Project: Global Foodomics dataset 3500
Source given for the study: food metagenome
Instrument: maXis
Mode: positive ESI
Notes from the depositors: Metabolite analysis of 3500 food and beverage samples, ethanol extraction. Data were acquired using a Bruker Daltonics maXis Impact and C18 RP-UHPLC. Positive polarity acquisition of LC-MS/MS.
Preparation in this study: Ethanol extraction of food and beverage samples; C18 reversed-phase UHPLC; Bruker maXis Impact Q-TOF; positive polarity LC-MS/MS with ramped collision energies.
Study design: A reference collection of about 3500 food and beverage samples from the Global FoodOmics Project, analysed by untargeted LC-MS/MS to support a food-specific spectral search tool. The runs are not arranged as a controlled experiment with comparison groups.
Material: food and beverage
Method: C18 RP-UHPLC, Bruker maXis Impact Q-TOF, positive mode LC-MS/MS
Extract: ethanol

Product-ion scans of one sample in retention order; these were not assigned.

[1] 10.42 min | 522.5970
184.075;0.136
190.899;0.029
520.572;0.026
522.597;1.000

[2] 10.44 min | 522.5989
184.072;0.113
190.898;0.023
270.320;0.023
520.581;0.032
522.598;1.000

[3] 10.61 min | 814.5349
87.046;0.035
125.000;0.021
146.978;0.026
184.073;1.000
185.076;0.090
252.269;0.025
264.267;0.131
265.271;0.031
282.276;0.022
341.304;0.033
361.271;0.020
387.284;0.023
475.292;0.039
627.536;0.061
628.538;0.048
629.543;0.089
630.551;0.022
632.621;0.027
655.497;0.020
707.458;0.024
794.680;0.021
811.567;0.038
811.605;0.044
812.525;0.121
814.533;0.758

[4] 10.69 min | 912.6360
184.073;0.015
283.015;0.020
305.981;0.017
909.509;0.010
912.638;1.000

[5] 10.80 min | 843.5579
157.123;0.034
184.074;0.084
359.197;0.030
417.242;0.033
533.337;0.032
591.370;0.053
649.413;0.046
655.578;0.044
707.458;0.041
840.594;0.030
841.590;0.072
843.554;1.000

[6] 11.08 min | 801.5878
184.073;0.153
321.235;0.048
517.318;0.051
519.351;0.045
543.328;0.045
631.481;0.148
632.492;0.070
633.503;0.137
634.510;0.111
639.490;0.060
659.519;0.090
798.565;0.065
799.485;0.123
799.572;0.859
801.589;1.000

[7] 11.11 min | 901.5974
200.123;0.037
233.177;0.021
417.237;0.043
475.281;0.024
476.295;0.020
533.332;0.028
591.369;0.065
649.420;0.050
707.452;0.025
709.451;0.019
765.495;0.052
823.540;0.031
898.618;0.024
899.122;0.033
899.617;0.049
901.596;1.000

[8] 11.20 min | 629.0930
313.273;0.057
319.222;0.134
375.250;0.042
409.265;0.035
447.290;0.036
591.497;0.034
621.419;0.036
629.095;1.000

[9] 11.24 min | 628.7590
313.273;0.074
314.277;0.035
319.221;0.123
375.247;0.035
438.791;0.036
505.349;0.040
625.399;0.044
628.758;1.000

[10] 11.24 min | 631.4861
313.274;0.035
319.225;0.081
339.288;0.066
375.247;0.045
628.077;0.068
628.409;0.182
628.757;0.775
629.092;1.000
629.425;0.635
629.560;0.094
629.755;0.143
631.492;0.669

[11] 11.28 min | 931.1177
87.045;0.031
99.081;0.025
117.091;0.021
157.125;0.031
200.128;0.023
417.245;0.047
475.289;0.049
533.334;0.035
591.366;0.038
649.417;0.043
650.414;0.019
707.454;0.040
708.467;0.028
762.511;0.024
765.494;0.040
766.504;0.036
824.538;0.036
881.584;0.024
928.136;0.026
928.637;0.057
929.151;0.027
931.121;1.000

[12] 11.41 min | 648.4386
117.090;0.035
264.269;0.195
337.104;0.144
371.237;0.046
409.264;0.047
648.442;1.000

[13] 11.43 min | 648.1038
264.267;0.180
282.280;0.070
337.103;0.103
365.225;0.039
389.245;0.048
621.418;0.038
632.093;0.040
632.634;0.037
645.502;0.048
648.100;1.000

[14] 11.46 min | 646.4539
206.142;0.153
264.269;1.000
337.101;0.211
447.302;0.282
510.327;0.187
563.382;0.177
586.515;0.561
587.522;0.177
621.404;0.167
632.085;0.290
632.415;0.227

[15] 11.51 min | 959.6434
87.045;0.039
175.137;0.044
229.145;0.042
475.288;0.054
533.321;0.062
591.379;0.050
649.411;0.060
660.527;0.037
790.527;0.055
881.571;0.034
957.166;0.058
957.661;0.069
959.638;1.000

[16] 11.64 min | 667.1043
417.252;0.052
438.791;0.059
447.291;0.051
652.101;0.065
667.106;1.000

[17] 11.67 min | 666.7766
394.241;0.044
417.241;0.063
452.271;0.061
475.296;0.042
481.309;0.041
649.422;0.048
651.428;0.050
651.760;0.038
652.107;0.037
666.770;1.000

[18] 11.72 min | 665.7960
87.044;0.315
132.990;0.362
423.261;0.331
438.292;0.564
467.810;0.362
475.281;0.412
481.309;0.619
481.808;0.611
606.541;0.455
632.421;0.311
649.409;0.354
651.448;0.549
651.768;1.000
652.441;0.401
662.459;0.331
663.506;0.307

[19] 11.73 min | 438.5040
135.002;0.169
436.443;0.045
438.502;1.000

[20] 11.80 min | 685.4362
685.267;0.005
685.436;1.000

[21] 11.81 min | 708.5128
439.203;0.094
440.208;0.046
495.266;0.670
496.272;0.223
497.273;0.029
551.243;0.022
551.330;0.879
552.335;0.375
553.344;0.077
607.391;1.000
608.315;0.027
608.394;0.444
609.400;0.101
663.454;0.903
664.458;0.485
665.460;0.102
687.479;0.031
705.807;0.033
708.506;0.042

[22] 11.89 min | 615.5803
135.003;0.021
615.581;1.000

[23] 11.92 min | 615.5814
615.578;1.000

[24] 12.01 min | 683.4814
186.127;0.027
380.750;0.028
389.252;0.034
438.790;0.038
467.323;0.027
615.498;1.000
616.505;0.347
617.507;0.095

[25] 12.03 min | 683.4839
301.215;0.063
496.322;0.062
615.496;1.000
616.499;0.378
617.500;0.090

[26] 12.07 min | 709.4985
90.976;0.036
641.513;1.000
642.516;0.423
643.522;0.075
644.512;0.026
686.802;0.034
687.477;0.032
705.803;0.050
706.139;0.106
706.469;0.071
706.806;0.053

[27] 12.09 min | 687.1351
615.498;0.132
616.498;0.184
617.498;0.042
685.440;0.142
687.135;1.000

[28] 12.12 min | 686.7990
90.977;0.073
615.496;0.653
616.501;0.495
617.503;0.179
686.800;1.000

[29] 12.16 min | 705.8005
90.977;0.041
200.124;0.034
365.222;0.036
394.239;0.039
417.251;0.040
452.287;0.059
475.288;0.064
641.513;1.000
642.514;0.300
643.518;0.036
649.414;0.034
690.138;0.049
690.457;0.041
690.801;0.050
703.531;0.037
705.798;0.941

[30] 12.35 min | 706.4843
690.135;0.047
690.456;0.057
703.551;0.050
706.483;1.000

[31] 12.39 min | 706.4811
563.366;0.042
680.470;0.047
706.482;1.000

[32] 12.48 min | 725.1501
135.002;0.055
423.262;0.076
452.283;0.049
475.286;0.041
481.304;0.044
510.327;0.047
539.353;0.047
590.549;0.111
591.554;0.045
597.376;0.042
685.439;0.099
686.430;0.044
707.450;0.044
709.479;0.060
709.814;0.081
725.145;1.000

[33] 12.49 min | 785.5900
183.064;0.163
184.071;0.253
207.026;0.049
264.279;0.066
503.335;0.168
505.353;0.040
603.535;0.048
625.510;0.076
783.555;0.088
785.587;1.000

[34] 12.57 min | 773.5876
184.074;0.036
197.078;0.137
339.290;0.035
491.327;0.052
517.348;0.101
577.526;0.046
599.512;0.032
769.598;0.081
770.514;0.044
770.597;0.240
771.590;0.120
773.591;1.000

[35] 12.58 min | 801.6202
197.079;0.112
199.095;0.021
339.287;0.022
517.347;0.115
518.355;0.039
519.364;0.054
625.520;0.023
798.588;0.041
799.483;0.080
799.608;1.000
801.619;0.576

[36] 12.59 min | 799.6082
197.078;0.135
339.288;0.043
517.349;0.114
518.349;0.023
603.537;0.028
625.515;0.024
729.554;0.018
731.597;0.018
796.507;0.021
797.602;0.041
799.606;1.000

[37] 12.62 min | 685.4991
90.975;0.045
617.415;0.032
617.510;1.000
618.515;0.480
619.514;0.141
683.440;0.035

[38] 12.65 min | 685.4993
90.978;0.053
617.512;1.000
618.516;0.420
619.515;0.118

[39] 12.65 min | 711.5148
90.978;0.067
643.431;0.032
643.529;1.000
644.530;0.479
645.542;0.116

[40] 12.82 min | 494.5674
492.552;0.046
494.567;1.000

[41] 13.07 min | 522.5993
135.003;0.027
184.074;0.055
522.599;1.000

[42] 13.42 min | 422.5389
112.992;0.196
131.003;1.000
149.013;0.890
167.024;0.206
393.953;0.177
415.976;0.162

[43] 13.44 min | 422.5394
98.976;0.272
112.990;0.267
131.002;0.908
149.013;1.000
167.020;0.399
